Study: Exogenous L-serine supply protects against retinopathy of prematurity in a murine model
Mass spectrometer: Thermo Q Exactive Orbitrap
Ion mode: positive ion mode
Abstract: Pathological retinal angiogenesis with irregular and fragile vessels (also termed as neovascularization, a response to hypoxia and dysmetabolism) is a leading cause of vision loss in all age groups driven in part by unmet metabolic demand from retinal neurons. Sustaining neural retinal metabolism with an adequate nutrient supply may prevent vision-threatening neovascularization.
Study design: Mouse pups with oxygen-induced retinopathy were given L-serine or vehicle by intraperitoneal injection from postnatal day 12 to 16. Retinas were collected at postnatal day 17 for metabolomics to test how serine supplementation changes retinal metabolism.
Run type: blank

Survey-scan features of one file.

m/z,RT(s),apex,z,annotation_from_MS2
122.0962,9,3.6e5,-,
87.0444,9,1.7e5,-,
233.9140,11,6.9e5,1,
102.0915,13,1.3e5,-,
237.9102,13,1.3e5,1,
103.9553,13,1.2e5,-,
349.0734,18,7.6e4,-,
103.9553,36,1.3e5,-,
101.0712,38,2.7e5,-,
140.0815,38,1.7e5,-,
75.0558,38,1.0e5,-,
87.0557,38,9.8e4,-,
102.0664,38,6.5e4,-,
117.0658,38,6.5e4,-,
103.9553,45,1.2e5,-,
98.0715,47,9.7e5,1,
110.0714,47,5.8e5,-,
124.0868,47,5.3e5,1,
122.0712,47,5.1e5,1,
112.0870,47,4.5e5,-,
97.0763,47,4.4e5,-,
137.0818,47,4.1e5,-,
140.0815,47,3.2e5,-,
125.0708,47,2.2e5,1,
136.0866,47,2.0e5,-,
151.0974,47,2.0e5,-,
126.0660,47,1.7e5,-,
95.0607,47,1.5e5,-,
113.0710,47,1.4e5,-,
154.0970,47,1.4e5,-,
152.0814,47,1.3e5,-,
125.0820,47,1.3e5,-,
138.0659,47,1.3e5,-,
123.0664,47,1.2e5,-,
149.0818,47,1.1e5,-,
128.0816,47,1.1e5,-,
100.0508,47,1.1e5,-,
111.0554,47,9.9e4,-,
163.0973,47,9.7e4,-,
109.0762,47,9.5e4,-,
179.0921,47,9.4e4,-,
155.0922,47,9.1e4,-,
117.0659,47,9.1e4,-,
156.0763,47,8.8e4,-,
166.0970,47,8.7e4,-,
167.0922,47,8.7e4,-,
108.0558,47,8.3e4,-,
127.0864,47,8.3e4,-,
153.0766,47,8.1e4,-,
139.0975,47,7.3e4,-,
170.0919,47,7.2e4,-,
111.0918,47,7.0e4,-,
193.1077,47,6.8e4,-,
165.0766,47,6.7e4,-,
141.0768,47,6.4e4,-,
99.0668,47,6.2e4,-,
134.0710,47,6.1e4,-,
148.0864,47,5.9e4,-,
150.1021,47,5.8e4,-,
96.0560,47,5.8e4,-,
105.9535,56,6.0e4,-,
103.9553,58,1.5e5,-,
103.9554,66,1.4e5,-,
98.0715,76,6.6e5,1,
110.0714,76,3.0e5,1,
112.0870,76,2.9e5,-,
97.0763,76,2.7e5,-,
122.0712,76,2.6e5,-,
137.0818,76,2.3e5,-,
140.0815,76,2.2e5,-,
136.0866,76,1.1e5,-,
151.0974,76,1.1e5,-,
95.0607,76,1.0e5,-,
154.0970,76,7.9e4,-,
128.0817,76,7.0e4,-,
123.0664,76,6.9e4,-,
167.0922,76,6.4e4,-,
117.0658,76,6.3e4,-,
156.0763,76,5.9e4,-,
179.0921,76,5.7e4,-,
149.0817,76,5.7e4,-,
141.0768,76,5.5e4,-,
121.9661,79,1.0e5,-,
137.0819,90,1.5e5,-,
112.0870,92,2.1e5,-,
74.0606,92,2.1e5,-,
140.0815,92,1.5e5,1,
75.0558,92,1.1e5,-,
87.0557,92,9.4e4,-,
102.0664,92,8.2e4,-,
117.0659,92,7.6e4,-,
156.0763,92,7.1e4,-,
89.0714,92,6.2e4,-,
151.0975,92,6.0e4,-,
103.9554,96,1.4e5,-,
105.9535,103,5.6e4,-,
103.9554,107,1.4e5,-,
145.9851,108,1.8e5,-,
87.0557,111,1.7e5,-,
75.0558,111,1.7e5,-,
117.0659,111,1.1e5,-,
102.0664,111,1.0e5,-,
116.0819,111,5.6e4,-,
98.0715,119,1.0e6,1,
101.0712,119,5.2e5,-,
73.0766,119,3.4e5,-,
112.0870,119,2.8e5,-,
140.0815,119,2.6e5,-,
110.0714,119,2.4e5,-,
75.0558,119,2.3e5,-,
87.0557,119,2.2e5,-,
84.0561,119,2.2e5,-,
99.0556,119,2.0e5,-,
102.0664,119,2.0e5,-,
117.0659,119,1.8e5,-,
137.0819,119,1.8e5,-,
113.0710,119,1.5e5,-,
126.0661,119,1.3e5,-,
128.0817,119,1.2e5,-,
89.0714,119,1.1e5,-,
100.0508,119,9.6e4,-,
85.0401,119,9.6e4,-,
116.0819,119,9.4e4,-,
81.0452,119,8.2e4,-,
156.0763,119,8.1e4,-,
103.0868,119,7.7e4,-,
155.0923,119,7.7e4,-,
103.0504,119,7.6e4,-,
151.0975,119,7.6e4,-,
141.0768,119,7.5e4,-,
115.0867,119,7.2e4,-,
91.0506,119,7.2e4,-,
154.0970,119,6.5e4,-,
131.0813,119,5.6e4,-,
85.0765,120,1.4e5,-,
103.9554,136,1.4e5,-,
103.9554,146,1.5e5,-,
98.0716,158,9.1e5,1,
101.0712,158,5.6e5,-,
73.0766,158,3.2e5,-,
112.0870,158,2.4e5,-,
140.0815,158,2.2e5,-,
75.0558,158,2.1e5,-,
87.0557,158,2.1e5,-,
102.0664,158,1.9e5,-,
117.0659,158,1.7e5,-,
113.0710,158,1.4e5,-,
137.0819,158,1.4e5,-,
128.0817,158,1.1e5,-,
126.0661,158,9.9e4,-,
89.0713,158,9.7e4,-,
116.0818,158,8.2e4,-,
141.0768,158,8.2e4,-,
91.0506,158,7.6e4,-,
103.0504,158,7.2e4,-,
103.0868,158,6.9e4,-,
115.0866,158,6.9e4,-,
156.0763,158,6.8e4,-,
154.0970,158,6.5e4,-,
155.0923,158,6.4e4,-,
130.0609,158,6.0e4,-,
151.0975,158,5.7e4,-,
99.0668,158,5.6e4,-,
131.0813,158,5.5e4,-,
471.1040,165,5.5e4,-,
87.0557,166,1.8e5,-,
75.0558,166,1.8e5,-,
117.0659,166,1.3e5,-,
102.0664,166,1.2e5,-,
141.0768,166,6.9e4,-,
156.0763,166,6.7e4,-,
103.0504,166,5.5e4,-,
146.9798,169,1.9e6,-,
387.0101,170,5.0e5,1,
427.0415,170,4.0e5,1,
343.9500,170,8.2e4,-,
371.1003,170,7.5e4,1,
338.3406,170,6.7e4,-,
257.2658,170,5.9e4,-,
382.9787,172,2.3e6,-,
384.9765,172,1.2e6,-,
172.1149,172,8.0e5,1,
383.9874,172,5.1e5,1,
452.3205,172,2.8e5,1,
421.3159,172,2.0e5,1,
386.9728,172,1.6e5,-,
297.0815,172,1.6e5,-,
307.1894,172,1.5e5,1,
308.0426,172,1.1e5,-,
365.1197,172,1.1e5,-,
325.0886,172,9.7e4,-,
222.0974,172,9.1e4,-,
279.1582,172,8.2e4,-,
393.2845,173,6.4e6,1,
376.2580,173,5.6e6,1,
223.0629,173,3.9e5,1,
329.0040,173,2.1e5,-,
345.9533,173,2.0e5,-,
204.0869,173,1.5e5,1,
294.2056,173,8.6e4,-,
116.0529,173,8.3e4,-,
222.9530,173,7.1e4,-,
331.0012,173,7.0e4,-,
248.0580,173,6.1e4,-,
392.2531,173,5.9e4,-,
263.9801,175,2.0e6,1,
321.0572,175,1.2e6,1,
343.9554,175,4.0e5,-,
98.9845,175,2.3e5,-,
327.0070,175,1.6e5,-,
190.0492,175,1.2e5,-,
129.0521,175,1.0e5,-,
267.9742,175,8.1e4,-,
224.0624,175,6.7e4,-,
79.0422,175,5.6e4,-,
128.0526,176,1.9e7,1,
342.9476,176,5.2e6,1,
149.0229,176,5.0e6,1,
160.0244,176,3.5e6,1,
281.0259,176,3.5e6,1,
223.9490,176,2.1e6,1,
177.0541,176,1.3e6,1,
178.0349,176,7.5e5,1,
223.0958,176,4.3e5,1,
235.9682,176,4.0e5,-,
84.0812,176,3.8e5,-,
346.9416,176,3.6e5,-,
303.9242,176,2.2e5,-,
300.0124,176,1.3e5,-,
121.0284,176,1.2e5,-,
327.0103,176,1.0e5,-,
80.0499,176,9.5e4,-,
259.9812,176,9.1e4,-,
235.1321,176,8.8e4,-,
291.2520,176,8.3e4,-,
191.9964,176,8.1e4,-,
352.3046,176,7.9e4,-,
271.2257,176,7.1e4,-,
305.9224,176,7.0e4,-,
227.9430,176,6.9e4,-,
308.2785,176,6.9e4,-,
237.9640,176,6.9e4,-,
338.9611,176,6.5e4,-,
322.0767,176,5.8e4,-,
88.0219,178,1.8e7,1,
119.9936,178,4.4e6,1,
240.9948,178,4.0e6,1,
195.9371,178,1.1e6,1,
387.1919,178,7.2e5,1,
286.9790,178,6.5e5,1,
171.1374,178,1.9e5,-,
89.0213,178,1.4e5,-,
300.9913,178,1.4e5,-,
221.1166,178,1.3e5,-,
182.9221,178,1.0e5,-,
241.9941,178,9.7e4,-,
139.9996,178,8.6e4,-,
582.9360,178,7.3e4,-,
279.0611,178,7.3e4,-,
198.1846,178,7.2e4,-,
404.2185,178,7.1e4,-,
151.9652,178,7.1e4,-,
584.9333,178,6.7e4,-,
119.0855,178,5.9e4,-,
277.2000,178,5.8e4,-,
175.1476,178,5.8e4,-,
527.8695,178,5.7e4,-,
302.9164,179,6.5e6,1,
235.1797,179,1.3e6,1,C14H23N2O+
138.0038,179,8.7e5,-,
228.1951,179,4.6e5,1,
306.9104,179,4.4e5,-,
172.1691,179,2.8e5,1,
159.0647,179,2.6e5,-,
236.1121,179,2.3e5,-,
158.1535,179,2.1e5,-,
239.1270,179,2.1e5,-,
276.1433,179,1.8e5,-,
277.1789,179,1.5e5,1,
163.0749,179,1.5e5,-,
165.0542,179,1.0e5,-,
303.9155,179,9.8e4,-,
500.3781,179,9.8e4,1,
239.0298,179,8.8e4,-,
295.1894,179,7.6e4,-,
271.9810,179,7.5e4,-,
203.1060,179,7.5e4,-,
432.2499,179,6.6e4,-,
192.1376,179,6.5e4,-,
542.9049,179,6.2e4,-,
89.0190,179,6.1e4,-,
315.1946,179,5.8e4,-,
253.1061,179,5.5e4,-,
442.3361,181,1.5e5,1,
311.1842,181,1.3e5,1,
161.0956,181,1.2e5,-,
279.0925,181,1.2e5,1,
95.0859,181,9.0e4,-,
167.9931,183,7.0e5,1,
118.0651,183,1.3e5,-,
121.1011,183,5.5e4,-,
238.0985,184,9.4e5,1,
123.0804,184,2.4e5,1,
384.2944,184,1.4e5,1,
91.0546,184,8.2e4,-,
183.0775,184,7.7e4,-,
125.0152,184,5.8e4,-,
149.0593,185,3.1e5,-,
174.1306,185,1.4e5,-,
367.2680,185,1.2e5,1,
217.1063,185,8.6e4,-,
341.0402,185,5.9e4,-,
139.1352,186,5.7e5,1,
96.0811,186,2.0e5,-,
140.1431,186,1.3e5,-,
277.0785,186,1.0e5,-,
309.2260,189,4.3e5,1,
207.1584,189,2.4e5,1,
172.0963,189,9.8e4,-,
171.1486,190,5.7e5,1,
163.1324,190,1.7e5,-,
201.1016,190,6.8e4,-,
234.1328,192,4.8e5,1,
162.0401,192,6.6e4,-,
233.1164,193,7.0e4,-,
172.1327,193,6.5e4,-,
97.0651,193,6.3e4,-,
251.1844,194,8.3e5,1,
109.1013,194,9.3e4,-,
103.9554,196,1.7e5,-,
183.1010,197,2.5e5,1,
207.1233,197,1.1e5,1,
73.0653,199,2.7e5,-,
149.1168,199,9.0e4,-,
233.9140,201,9.4e5,1,
221.1100,201,3.0e5,1,
237.9103,201,1.6e5,-,
226.1794,202,7.3e5,1,
244.1899,202,3.1e5,1,
193.1429,203,9.1e5,1,
165.0209,203,8.7e5,1,
111.0918,203,7.2e5,1,
189.0572,203,6.8e5,-,
128.0527,203,6.0e5,-,
88.0220,203,5.6e5,-,
393.2848,203,2.5e5,1,
376.2583,203,2.3e5,1,
117.0910,203,1.7e5,-,
188.0368,203,1.1e5,-,
119.9936,203,1.1e5,-,
167.1062,203,9.6e4,-,
291.0704,203,8.8e4,-,
147.0103,203,8.6e4,-,
160.0244,203,8.4e4,-,
210.1692,203,8.1e4,-,
117.1055,203,7.6e4,-,
323.2053,203,7.1e4,-,
240.9946,203,6.1e4,-,
281.0260,203,5.9e4,-,
266.1716,203,5.8e4,-,
212.1638,203,5.8e4,-,
349.0734,205,7.0e4,-,
144.9817,206,5.5e6,1,
92.0372,206,3.5e5,-,
266.1044,206,1.1e5,-,
102.0665,206,6.8e4,-,
105.9535,209,7.4e4,-,
130.0860,211,2.0e5,1,
146.0807,211,7.6e4,-,
281.0473,213,7.4e4,-,
167.9930,215,2.8e6,1,C7H6NS2+
270.9408,215,4.8e5,1,
396.9005,215,1.4e5,1,
156.1378,217,4.4e5,1,
223.9489,218,5.0e5,1,
98.0715,221,4.0e5,-,
101.0711,221,2.8e5,-,
73.0765,221,2.3e5,-,
75.0558,221,1.2e5,-,
112.0870,221,1.1e5,-,
140.0815,221,9.7e4,-,
87.0557,221,7.7e4,-,
137.0818,221,6.3e4,-,
102.0664,221,5.8e4,-,
89.0713,221,5.7e4,-,
132.1016,223,1.2e5,1,
114.0913,224,1.0e6,1,
192.1223,224,8.2e5,1,
80.0499,226,2.4e5,1,
136.0212,226,1.4e5,-,
192.1587,226,1.1e5,-,
283.1741,226,5.6e4,-,
181.0254,227,3.3e5,1,
108.0557,231,5.8e4,-,
100.0759,234,4.6e5,1,
298.0957,234,1.9e5,-,
239.1479,235,2.5e5,1,
103.9553,239,1.5e5,-,
146.1171,247,8.9e4,-,
109.0761,250,8.2e4,-,
